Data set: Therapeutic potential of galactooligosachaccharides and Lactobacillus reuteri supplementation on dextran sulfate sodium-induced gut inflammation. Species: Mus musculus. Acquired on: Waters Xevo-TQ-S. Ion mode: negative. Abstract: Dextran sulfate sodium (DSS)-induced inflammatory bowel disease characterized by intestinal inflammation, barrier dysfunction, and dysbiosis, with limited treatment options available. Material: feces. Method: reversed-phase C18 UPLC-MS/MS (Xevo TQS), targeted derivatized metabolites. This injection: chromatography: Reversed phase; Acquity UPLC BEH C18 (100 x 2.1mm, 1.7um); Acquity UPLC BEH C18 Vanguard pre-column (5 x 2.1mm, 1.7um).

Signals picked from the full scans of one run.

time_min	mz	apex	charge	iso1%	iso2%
1.83	270.000	2.0e3	-	-	-
1.86	457.920	7.2e3	-	-	-
1.87	237.000	4.2e4	-	-	-
1.91	457.920	1.1e4	-	-	-
1.92	325.900	8.3e3	-	-	-
1.94	307.900	8.9e3	-	-	-
1.95	270.000	7.8e3	-	-	-
1.97	263.100	2.5e4	-	-	-
1.99	331.000	3.8e4	-	-	-
2.00	325.900	8.9e3	-	-	-
2.02	270.000	1.7e4	-	-	-
2.09	251.100	1.6e6	-	-	-
2.09	280.900	4.9e3	-	-	-
2.13	270.000	2.0e4	-	-	-
2.13	307.900	5.7e3	-	-	-
2.14	300.000	4.3e4	-	-	-
2.17	325.900	6.5e3	-	-	-
2.18	443.100	2.1e7	-	-	-
2.21	457.920	1.0e4	-	-	-
2.21	237.000	3.0e4	-	-	-
2.22	307.900	1.9e4	-	-	-
2.22	263.100	1.0e5	-	-	-
2.23	325.900	6.8e3	-	-	-
2.23	270.000	7.5e3	-	-	-
2.29	209.900	4.3e4	-	-	-
2.29	237.000	5.9e4	-	-	-
2.30	239.900	1.5e6	-	-	-
2.30	270.000	1.6e4	-	-	-
2.31	457.920	5.6e3	-	-	-
2.39	300.000	2.3e4	-	-	-
2.40	263.100	9.7e3	-	-	-
2.41	457.920	1.3e4	-	-	-
2.41	307.900	9.1e4	-	-	-
2.42	325.900	2.2e3	-	-	-
2.44	300.000	2.3e4	-	-	-
2.47	457.920	4.3e4	-	-	-
2.48	251.100	1.5e4	-	-	-
2.48	209.900	1.1e4	-	-	-
2.49	239.900	1.1e4	-	-	-
2.50	443.100	4.9e4	-	-	-
